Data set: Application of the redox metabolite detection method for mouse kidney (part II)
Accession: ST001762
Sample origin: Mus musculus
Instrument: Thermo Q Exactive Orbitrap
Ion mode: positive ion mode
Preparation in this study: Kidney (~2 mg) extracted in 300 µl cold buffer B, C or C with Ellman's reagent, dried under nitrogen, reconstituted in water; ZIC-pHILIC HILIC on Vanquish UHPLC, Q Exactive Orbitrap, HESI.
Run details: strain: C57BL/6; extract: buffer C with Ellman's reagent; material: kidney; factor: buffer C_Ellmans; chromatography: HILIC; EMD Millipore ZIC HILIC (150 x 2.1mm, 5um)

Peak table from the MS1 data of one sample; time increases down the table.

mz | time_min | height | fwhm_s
74.094 | 0.07 | 3.2e5 | 7
149.013 | 0.31 | 2.3e5 | 119
74.099 | 0.36 | 8.2e5 | 22
151.012 | 0.49 | 1.1e5 | 100
229.199 | 0.74 | 5.7e4 | 94
74.099 | 1.04 | 2.6e5 | 9
131.162 | 1.06 | 2.7e5 | 81
118.086 | 1.06 | 7.0e4 | 56
74.099 | 1.19 | 2.9e5 | 6
74.080 | 1.44 | 7.8e4 | 27
322.910 | 1.51 | 5.9e4 | 73
74.098 | 1.54 | 2.2e5 | 16
146.980 | 1.61 | 5.1e5 | 94
233.915 | 1.61 | 1.0e5 | 48
234.918 | 1.61 | 6.9e4 | 94
74.098 | 1.64 | 2.3e5 | 34
235.913 | 1.64 | 7.7e4 | 60
415.043 | 1.64 | 6.9e4 | 88
173.165 | 1.66 | 5.6e4 | 90
211.180 | 1.69 | 1.5e5 | 46
74.099 | 1.71 | 2.0e5 | 10
889.500 | 1.71 | 1.8e5 | 6
339.289 | 1.74 | 6.6e5 | 6
867.517 | 1.74 | 6.5e5 | 6
860.543 | 1.74 | 6.0e5 | 6
930.425 | 1.74 | 5.7e5 | 6
623.503 | 1.74 | 5.0e5 | 7
788.548 | 1.74 | 4.6e5 | 7
834.527 | 1.74 | 4.2e5 | 6
575.504 | 1.74 | 4.0e5 | 7
361.273 | 1.74 | 3.8e5 | 6
858.528 | 1.74 | 3.6e5 | 6
603.535 | 1.74 | 3.4e5 | 6
778.513 | 1.74 | 3.3e5 | 6
651.535 | 1.74 | 3.0e5 | 7
866.594 | 1.74 | 2.9e5 | 16
771.516 | 1.74 | 2.0e5 | 7
601.519 | 1.74 | 1.5e5 | 6
489.398 | 1.74 | 1.2e5 | 12
902.394 | 1.76 | 6.6e5 | 6
885.367 | 1.76 | 5.3e5 | 7
900.559 | 1.76 | 4.0e5 | 7
928.590 | 1.76 | 3.7e5 | 6
599.503 | 1.76 | 3.6e5 | 7
658.540 | 1.76 | 3.2e5 | 9
876.559 | 1.76 | 3.1e5 | 7
538.519 | 1.76 | 3.0e5 | 16
698.558 | 1.76 | 2.8e5 | 6
762.507 | 1.79 | 6.2e5 | 10
878.568 | 1.79 | 6.1e5 | 17
89.953 | 1.79 | 3.0e5 | 13
84.507 | 1.79 | 2.8e5 | 19
852.554 | 1.79 | 2.0e5 | 7
85.170 | 1.79 | 1.9e5 | 13
82.280 | 1.79 | 1.9e5 | 13
84.945 | 1.79 | 1.8e5 | 7
84.946 | 1.79 | 1.7e5 | 9
758.221 | 1.81 | 3.5e5 | 19
762.541 | 1.81 | 3.1e5 | 19
722.511 | 1.81 | 2.6e5 | 6
82.278 | 1.81 | 1.5e5 | 13
87.836 | 1.81 | 1.4e5 | 9
788.558 | 1.83 | 4.4e5 | 14
859.603 | 1.83 | 2.6e5 | 12
654.332 | 1.83 | 2.4e5 | 9
85.061 | 1.83 | 2.1e5 | 13
92.396 | 1.83 | 2.1e5 | 12
92.395 | 1.83 | 2.0e5 | 12
89.393 | 1.83 | 1.8e5 | 9
684.202 | 1.86 | 7.8e5 | 13
716.522 | 1.86 | 4.7e5 | 17
92.731 | 1.86 | 4.0e5 | 20
880.584 | 1.86 | 3.8e5 | 10
87.840 | 1.86 | 3.1e5 | 17
747.575 | 1.86 | 2.8e5 | 14
371.101 | 1.86 | 2.6e5 | 13
90.730 | 1.86 | 2.6e5 | 17
92.957 | 1.86 | 2.4e5 | 14
85.174 | 1.86 | 1.6e5 | 13
84.395 | 1.88 | 8.1e5 | 19
820.583 | 1.88 | 8.0e5 | 19
744.553 | 1.88 | 8.0e5 | 19
730.540 | 1.88 | 7.9e5 | 17
822.596 | 1.88 | 7.1e5 | 17
89.840 | 1.88 | 6.9e5 | 16
87.176 | 1.88 | 6.8e5 | 17
90.956 | 1.88 | 6.7e5 | 16
88.286 | 1.88 | 6.5e5 | 17
804.591 | 1.88 | 6.4e5 | 16
84.508 | 1.88 | 6.2e5 | 33
90.066 | 1.88 | 6.1e5 | 22
90.954 | 1.88 | 5.4e5 | 14
92.733 | 1.88 | 5.3e5 | 17
87.400 | 1.88 | 5.1e5 | 16
88.288 | 1.88 | 4.9e5 | 20
796.581 | 1.88 | 4.7e5 | 16
399.251 | 1.88 | 4.4e5 | 16
89.954 | 1.88 | 4.4e5 | 12
822.629 | 1.88 | 4.2e5 | 17
90.065 | 1.88 | 3.9e5 | 16
84.949 | 1.88 | 3.7e5 | 16
860.613 | 1.88 | 3.7e5 | 16
91.067 | 1.88 | 3.7e5 | 20
87.287 | 1.88 | 3.5e5 | 19
721.558 | 1.88 | 3.5e5 | 13
87.841 | 1.88 | 3.3e5 | 16
84.950 | 1.88 | 3.3e5 | 16
87.173 | 1.88 | 3.3e5 | 14
385.346 | 1.88 | 3.3e5 | 14
91.066 | 1.88 | 3.2e5 | 17
445.334 | 1.88 | 3.1e5 | 13
760.221 | 1.88 | 3.1e5 | 12
201.641 | 1.88 | 3.1e5 | 14
739.510 | 1.88 | 3.0e5 | 17
87.398 | 1.88 | 2.9e5 | 20
92.509 | 1.88 | 2.9e5 | 16
92.285 | 1.88 | 2.8e5 | 15
90.176 | 1.88 | 2.7e5 | 17
92.283 | 1.88 | 2.6e5 | 16
754.571 | 1.88 | 2.5e5 | 14
85.062 | 1.88 | 2.5e5 | 12
85.397 | 1.88 | 2.4e5 | 14
424.363 | 1.88 | 2.4e5 | 14
92.620 | 1.88 | 2.3e5 | 10
90.843 | 1.88 | 2.3e5 | 14
86.726 | 1.88 | 2.3e5 | 14
716.554 | 1.88 | 2.2e5 | 10
86.508 | 1.88 | 2.2e5 | 9
81.393 | 1.88 | 2.2e5 | 12
90.842 | 1.88 | 2.0e5 | 12
92.619 | 1.88 | 2.0e5 | 12
89.951 | 1.88 | 1.5e5 | 13
754.538 | 1.91 | 5.7e5 | 16
858.599 | 1.91 | 5.3e5 | 17
692.558 | 1.91 | 4.1e5 | 12
741.561 | 1.91 | 4.1e5 | 16
456.052 | 1.91 | 3.4e5 | 9
474.009 | 1.91 | 3.2e5 | 7
198.146 | 1.91 | 2.6e5 | 16
85.398 | 1.91 | 2.6e5 | 16
87.286 | 1.91 | 2.6e5 | 17
92.843 | 1.91 | 2.6e5 | 19
92.507 | 1.91 | 2.5e5 | 16
86.728 | 1.91 | 2.4e5 | 14
87.511 | 1.91 | 2.3e5 | 14
87.510 | 1.91 | 2.2e5 | 16
557.288 | 1.91 | 2.2e5 | 10
81.394 | 1.91 | 2.1e5 | 14
86.507 | 1.91 | 2.0e5 | 14
89.394 | 1.91 | 1.8e5 | 9
88.399 | 1.91 | 1.8e5 | 10
738.539 | 1.91 | 1.6e5 | 14
650.439 | 1.93 | 7.4e5 | 13
806.633 | 1.93 | 7.1e5 | 12
746.569 | 1.93 | 5.1e5 | 17
675.543 | 1.93 | 3.9e5 | 12
81.730 | 1.93 | 3.3e5 | 19
798.597 | 1.93 | 2.9e5 | 7
92.844 | 1.93 | 2.6e5 | 17
554.287 | 1.93 | 2.6e5 | 10
764.613 | 1.96 | 8.1e5 | 16
742.574 | 1.96 | 7.5e5 | 28
78.173 | 1.96 | 7.4e5 | 29
81.617 | 1.96 | 6.9e5 | 23
428.022 | 1.96 | 6.0e5 | 10
772.584 | 1.96 | 5.7e5 | 19
77.950 | 1.96 | 5.6e5 | 16
77.949 | 1.96 | 4.8e5 | 17
740.557 | 1.96 | 4.6e5 | 17
84.620 | 1.96 | 4.6e5 | 20
748.582 | 1.96 | 3.5e5 | 14
726.537 | 1.96 | 3.3e5 | 16
84.619 | 1.96 | 3.3e5 | 20
81.728 | 1.96 | 2.8e5 | 19
90.178 | 1.96 | 2.4e5 | 17
78.062 | 1.96 | 2.3e5 | 12
647.183 | 1.96 | 2.2e5 | 10
78.061 | 1.96 | 2.1e5 | 10
526.314 | 1.98 | 6.4e5 | 16
546.283 | 1.98 | 6.2e5 | 10
706.584 | 1.98 | 6.2e5 | 15
260.149 | 1.98 | 5.8e5 | 10
377.263 | 1.98 | 5.3e5 | 10
645.303 | 1.98 | 5.3e5 | 9
287.149 | 1.98 | 4.8e5 | 10
243.122 | 1.98 | 4.4e5 | 7
570.283 | 1.98 | 3.8e5 | 6
774.599 | 1.98 | 3.7e5 | 19
184.070 | 1.98 | 2.3e5 | 14
149.060 | 1.98 | 2.1e5 | 6
85.393 | 1.98 | 1.8e5 | 16
219.195 | 2.00 | 6.2e5 | 10
474.358 | 2.00 | 4.4e5 | 12
345.274 | 2.00 | 3.9e5 | 7
288.180 | 2.00 | 3.1e5 | 6
621.304 | 2.03 | 8.3e5 | 17
480.404 | 2.03 | 6.4e5 | 12
476.374 | 2.03 | 5.7e5 | 13
566.382 | 2.03 | 5.7e5 | 10
661.491 | 2.03 | 3.4e5 | 7
363.289 | 2.03 | 3.1e5 | 7
498.283 | 2.03 | 2.6e5 | 6
689.559 | 2.05 | 7.5e5 | 15
721.593 | 2.05 | 7.5e5 | 16
184.073 | 2.05 | 7.4e5 | 31
236.222 | 2.05 | 6.9e5 | 10
550.387 | 2.05 | 6.4e5 | 7
580.360 | 2.05 | 6.0e5 | 10
481.312 | 2.05 | 4.6e5 | 10
158.154 | 2.05 | 4.6e5 | 15
464.314 | 2.05 | 4.6e5 | 16
548.371 | 2.05 | 3.8e5 | 7
478.293 | 2.08 | 8.3e5 | 13
422.326 | 2.08 | 8.2e5 | 13
466.329 | 2.08 | 5.4e5 | 10
273.253 | 2.08 | 4.4e5 | 6
752.559 | 2.08 | 4.0e5 | 22
510.392 | 2.10 | 6.2e5 | 7
374.084 | 2.10 | 4.1e5 | 9
814.687 | 2.12 | 7.7e5 | 10
506.360 | 2.12 | 7.1e5 | 13
613.352 | 2.12 | 6.9e5 | 7
237.196 | 2.15 | 6.2e5 | 58
125.012 | 2.17 | 6.8e5 | 15
165.010 | 2.20 | 8.4e5 | 13
812.671 | 2.20 | 6.4e5 | 54
237.092 | 2.20 | 5.8e5 | 19
455.296 | 2.20 | 4.7e5 | 13
189.046 | 2.22 | 8.3e5 | 19
101.038 | 2.22 | 5.2e5 | 16
91.054 | 2.22 | 4.7e5 | 10
249.115 | 2.27 | 7.9e5 | 16
225.081 | 2.30 | 5.1e5 | 10
78.286 | 2.30 | 4.1e5 | 21
146.118 | 2.30 | 3.6e5 | 10
298.274 | 2.32 | 6.5e5 | 19
237.196 | 2.34 | 5.0e5 | 50
206.073 | 2.34 | 4.6e5 | 10
529.049 | 2.37 | 7.8e5 | 7
241.179 | 2.37 | 7.4e5 | 7
164.074 | 2.37 | 5.7e5 | 7
245.185 | 2.37 | 5.6e5 | 9
388.305 | 2.37 | 4.0e5 | 10
772.527 | 2.37 | 2.8e5 | 9
304.248 | 2.39 | 7.0e5 | 9
218.138 | 2.39 | 5.9e5 | 6
89.060 | 2.39 | 5.8e5 | 4
315.264 | 2.39 | 5.2e5 | 7
253.100 | 2.39 | 5.1e5 | 7
779.577 | 2.39 | 3.9e5 | 18
785.652 | 2.42 | 7.5e5 | 26
174.112 | 2.42 | 7.5e5 | 6
384.274 | 2.42 | 5.5e5 | 9
770.562 | 2.42 | 4.6e5 | 18
166.042 | 2.42 | 2.7e5 | 7
400.152 | 2.44 | 6.0e5 | 6
416.110 | 2.44 | 5.9e5 | 9
302.232 | 2.44 | 5.1e5 | 9
208.097 | 2.44 | 4.8e5 | 4
731.606 | 2.44 | 4.7e5 | 31
279.089 | 2.44 | 4.6e5 | 9
343.113 | 2.44 | 4.4e5 | 6
237.097 | 2.44 | 4.4e5 | 7
689.559 | 2.44 | 3.7e5 | 26
746.571 | 2.44 | 2.6e5 | 10
81.730 | 2.44 | 2.4e5 | 22
748.614 | 2.44 | 2.2e5 | 16
772.584 | 2.44 | 2.1e5 | 12
84.620 | 2.44 | 2.1e5 | 25
396.132 | 2.47 | 7.3e5 | 9
240.063 | 2.47 | 5.1e5 | 7
787.667 | 2.47 | 4.4e5 | 28
196.097 | 2.47 | 3.8e5 | 7
347.222 | 2.47 | 3.2e5 | 6
172.133 | 2.47 | 3.1e5 | 22
283.030 | 2.47 | 2.8e5 | 10
462.147 | 2.47 | 2.8e5 | 7
770.600 | 2.47 | 2.8e5 | 22
380.255 | 2.47 | 2.7e5 | 7
336.064 | 2.47 | 2.6e5 | 6
814.625 | 2.47 | 2.3e5 | 16
172.097 | 2.49 | 4.8e5 | 9
416.147 | 2.49 | 3.1e5 | 7
340.357 | 2.49 | 2.9e5 | 18
133.076 | 2.49 | 2.6e5 | 7
799.669 | 2.49 | 2.4e5 | 12
399.251 | 2.49 | 2.0e5 | 19
77.950 | 2.49 | 1.9e5 | 7
706.587 | 2.52 | 5.1e5 | 34
718.573 | 2.52 | 2.4e5 | 16
143.107 | 2.52 | 2.2e5 | 18
92.733 | 2.52 | 1.7e5 | 10
721.558 | 2.52 | 1.5e5 | 12
209.073 | 2.54 | 7.2e5 | 15
137.071 | 2.54 | 5.4e5 | 13
128.107 | 2.54 | 5.2e5 | 16
228.096 | 2.54 | 3.8e5 | 12
221.092 | 2.54 | 3.7e5 | 10
192.138 | 2.54 | 2.0e5 | 9
176.038 | 2.54 | 2.0e5 | 21
340.394 | 2.54 | 2.0e5 | 26
166.086 | 2.54 | 1.8e5 | 12
327.381 | 2.56 | 6.4e5 | 37
725.557 | 2.56 | 6.4e5 | 43
221.024 | 2.56 | 5.4e5 | 24
242.111 | 2.56 | 3.2e5 | 16
749.531 | 2.56 | 2.8e5 | 31
224.104 | 2.56 | 1.9e5 | 10
246.097 | 2.59 | 5.8e5 | 19
211.070 | 2.59 | 3.2e5 | 12
77.038 | 2.59 | 2.1e5 | 9
325.143 | 2.59 | 2.0e5 | 19
473.272 | 2.59 | 1.9e5 | 21
428.214 | 2.59 | 1.6e5 | 15
132.102 | 2.59 | 1.2e5 | 13
88.076 | 2.61 | 4.8e5 | 16
177.112 | 2.61 | 2.8e5 | 10
775.545 | 2.61 | 2.2e5 | 15
361.366 | 2.61 | 1.9e5 | 24
71.990 | 2.61 | 1.7e5 | 12
240.115 | 2.64 | 3.1e5 | 9
274.102 | 2.64 | 2.8e5 | 22
220.103 | 2.64 | 1.7e5 | 9
164.053 | 2.64 | 1.6e5 | 13
583.325 | 2.64 | 1.4e5 | 12
91.054 | 2.64 | 1.1e5 | 47
726.560 | 2.66 | 2.8e5 | 18
213.087 | 2.66 | 2.3e5 | 12
813.548 | 2.66 | 1.8e5 | 43
707.542 | 2.66 | 1.6e5 | 7
87.399 | 2.66 | 1.1e5 | 24
181.026 | 2.69 | 2.4e5 | 10
274.201 | 2.69 | 1.8e5 | 28
84.620 | 2.69 | 1.4e5 | 25
252.078 | 2.71 | 7.2e5 | 19
202.107 | 2.71 | 2.8e5 | 21
294.054 | 2.71 | 2.1e5 | 19
732.609 | 2.71 | 1.9e5 | 21
145.170 | 2.71 | 1.8e5 | 16
844.525 | 2.71 | 1.6e5 | 22
318.300 | 2.71 | 1.6e5 | 18
192.138 | 2.71 | 1.4e5 | 53
198.113 | 2.71 | 1.1e5 | 32
367.079 | 2.71 | 1.1e5 | 15
104.071 | 2.74 | 5.3e5 | 92
210.196 | 2.74 | 3.0e5 | 46
160.097 | 2.74 | 2.7e5 | 16
759.635 | 2.74 | 2.2e5 | 47
169.097 | 2.74 | 2.1e5 | 24
179.081 | 2.74 | 2.1e5 | 12
374.063 | 2.74 | 1.9e5 | 26
536.504 | 2.74 | 1.4e5 | 26
221.020 | 2.76 | 2.6e5 | 16
254.075 | 2.76 | 2.4e5 | 19
195.084 | 2.76 | 1.7e5 | 13
217.154 | 2.78 | 2.0e5 | 24
545.461 | 2.78 | 1.9e5 | 53
313.103 | 2.78 | 1.9e5 | 18
241.154 | 2.78 | 1.3e5 | 38
836.545 | 2.78 | 1.3e5 | 13
300.353 | 2.78 | 1.3e5 | 15
745.557 | 2.78 | 1.1e5 | 9
312.326 | 2.81 | 2.6e5 | 31
116.016 | 2.81 | 2.3e5 | 19
248.168 | 2.81 | 1.8e5 | 16
151.091 | 2.81 | 1.4e5 | 10
249.127 | 2.81 | 1.3e5 | 12
125.071 | 2.83 | 3.8e5 | 48
238.063 | 2.83 | 2.5e5 | 22
621.170 | 2.83 | 2.0e5 | 38
205.086 | 2.83 | 1.3e5 | 18
746.571 | 2.83 | 1.2e5 | 53
157.122 | 2.83 | 1.1e5 | 9
224.185 | 2.83 | 1.1e5 | 13
366.075 | 2.86 | 7.9e5 | 21
360.362 | 2.86 | 6.7e5 | 57
89.060 | 2.86 | 6.5e5 | 13
110.024 | 2.86 | 5.6e5 | 18
223.092 | 2.86 | 5.4e5 | 18
133.086 | 2.86 | 5.0e5 | 10
544.458 | 2.86 | 4.1e5 | 72
250.111 | 2.86 | 4.0e5 | 21
164.038 | 2.86 | 3.0e5 | 19
236.222 | 2.86 | 2.9e5 | 63
829.555 | 2.86 | 2.3e5 | 43
436.342 | 2.86 | 2.0e5 | 60
214.180 | 2.86 | 1.4e5 | 40
200.128 | 2.86 | 1.1e5 | 15
169.123 | 2.86 | 1.0e5 | 32
116.053 | 2.86 | 8.6e4 | 12
257.077 | 2.88 | 3.5e5 | 18
219.195 | 2.88 | 2.8e5 | 81
295.168 | 2.91 | 6.8e5 | 21
317.215 | 2.91 | 4.6e5 | 21
172.116 | 2.91 | 2.2e5 | 196
238.197 | 2.91 | 2.1e5 | 12
273.253 | 2.91 | 1.6e5 | 48
874.785 | 2.91 | 9.8e4 | 10
227.066 | 2.93 | 6.4e5 | 16
130.086 | 2.93 | 2.7e5 | 16
